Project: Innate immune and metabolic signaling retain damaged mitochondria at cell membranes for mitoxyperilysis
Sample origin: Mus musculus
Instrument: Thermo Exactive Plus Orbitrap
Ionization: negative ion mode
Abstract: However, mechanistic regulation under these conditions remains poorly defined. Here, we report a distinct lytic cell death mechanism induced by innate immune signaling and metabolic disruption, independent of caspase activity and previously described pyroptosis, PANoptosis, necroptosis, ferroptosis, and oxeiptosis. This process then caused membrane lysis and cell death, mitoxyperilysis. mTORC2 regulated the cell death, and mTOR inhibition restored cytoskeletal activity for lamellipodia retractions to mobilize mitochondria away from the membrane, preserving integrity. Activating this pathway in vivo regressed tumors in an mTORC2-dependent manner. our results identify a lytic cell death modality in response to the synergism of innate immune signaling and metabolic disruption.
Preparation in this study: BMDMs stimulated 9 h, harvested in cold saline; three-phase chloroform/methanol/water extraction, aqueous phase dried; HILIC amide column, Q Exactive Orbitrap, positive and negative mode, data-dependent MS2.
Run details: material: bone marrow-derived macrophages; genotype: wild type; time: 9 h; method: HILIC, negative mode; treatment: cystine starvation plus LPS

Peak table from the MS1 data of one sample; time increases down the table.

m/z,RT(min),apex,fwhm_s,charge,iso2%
659.514,11.05,5.4e4,22,-,-
160.936,11.05,5.1e4,54,-,-
342.078,11.05,5.1e4,59,-,-
152.002,11.05,4.6e4,73,-,-
245.103,11.05,4.4e4,22,-,-
124.007,11.05,3.9e4,10,-,-
279.004,11.05,3.2e4,44,-,-
254.044,11.05,2.8e4,22,-,-
516.322,11.09,9.1e5,7,-,-
309.091,11.09,5.9e5,27,1,-
516.286,11.09,1.8e5,12,-,-
308.115,11.09,1.5e5,81,-,-
814.564,11.09,1.3e5,47,1,-
194.906,11.09,1.2e5,61,-,-
896.591,11.09,1.0e5,7,-,-
229.134,11.09,9.6e4,124,-,-
818.475,11.09,9.0e4,29,-,-
200.039,11.09,7.9e4,29,-,-
536.251,11.09,6.7e4,15,-,-
345.068,11.09,5.7e4,27,-,-
367.133,11.09,5.5e4,34,-,-
289.052,11.09,4.4e4,24,-,-
140.983,11.09,4.0e4,44,-,-
163.840,11.09,3.8e4,39,-,-
466.330,11.13,1.4e5,10,-,-
466.294,11.13,1.3e5,10,-,-
396.136,11.13,1.1e5,15,-,-
222.077,11.13,5.9e4,15,-,-
229.119,11.13,4.5e4,37,-,-
135.031,11.13,4.3e4,44,-,-
502.270,11.17,3.1e5,10,-,-
119.947,11.17,2.3e5,39,-,-
360.160,11.17,2.0e5,12,-,-
279.111,11.17,1.3e5,17,-,-
163.040,11.17,1.2e5,39,-,-
504.267,11.17,1.0e5,12,-,-
204.034,11.17,3.1e4,25,-,-
135.045,11.21,1.3e5,37,-,-
394.144,11.21,1.0e5,10,-,-
465.181,11.21,9.8e4,10,-,-
277.119,11.21,9.3e4,12,-,-
430.121,11.21,6.6e4,12,-,-
293.054,11.21,2.7e4,22,-,-
582.378,11.25,2.7e5,10,-,-
353.118,11.25,1.9e5,12,1,-
616.293,11.25,1.8e5,10,-,-
281.089,11.25,1.1e5,29,-,-
450.299,11.25,1.0e5,12,-,-
438.299,11.25,9.6e4,7,-,-
390.170,11.25,8.0e4,15,-,-
389.094,11.25,5.6e4,20,-,-
556.318,11.29,5.6e5,10,-,-
621.306,11.29,4.0e5,12,1,-
494.241,11.29,1.5e5,10,-,-
188.093,11.29,1.0e5,15,-,-
483.318,11.29,5.4e4,10,-,-
162.023,11.29,3.3e4,27,-,-
487.223,11.29,3.1e4,10,-,-
229.144,11.29,2.6e4,42,-,-
208.061,11.29,2.6e4,10,-,-
238.075,11.33,8.0e5,17,1,-
213.017,11.33,1.4e5,30,-,-
295.075,11.33,1.2e5,27,-,-
234.063,11.33,1.2e5,27,-,-
645.306,11.33,7.3e4,10,-,-
220.065,11.33,7.2e4,20,-,-
451.165,11.33,7.2e4,17,-,-
461.207,11.33,5.9e4,10,-,-
215.014,11.33,4.8e4,30,-,-
109.041,11.33,4.7e4,85,-,-
448.307,11.38,4.5e5,12,1,-
554.347,11.38,2.6e5,10,-,-
286.071,11.38,2.4e5,27,-,-
334.252,11.38,2.0e5,12,1,30
588.260,11.38,2.0e5,10,-,-
241.119,11.38,1.4e5,12,-,-
590.257,11.38,1.2e5,10,-,-
288.068,11.38,6.9e4,25,-,-
152.939,11.38,3.3e4,58,-,-
190.037,11.42,7.3e5,51,-,-
528.285,11.42,1.8e5,12,1,-
176.039,11.42,1.8e5,17,-,-
265.057,11.42,1.0e5,27,-,-
183.103,11.42,3.0e4,39,-,-
516.322,11.46,3.0e5,10,-,-
538.267,11.46,7.6e4,15,-,-
222.991,11.46,7.6e4,49,-,-
750.354,11.46,5.1e4,10,-,-
379.133,11.46,3.2e4,22,-,-
134.865,11.50,8.3e5,132,-,-
478.293,11.50,4.3e5,10,1,-
148.044,11.50,1.5e5,15,-,-
142.051,11.50,1.4e5,15,-,-
595.289,11.50,8.6e4,15,1,-
445.212,11.50,4.4e4,15,-,-
673.484,11.50,4.1e4,98,-,-
568.268,11.50,3.7e4,30,-,-
257.924,11.50,2.7e4,27,-,-
524.299,11.54,7.8e5,20,1,4
198.954,11.54,6.9e5,46,-,-
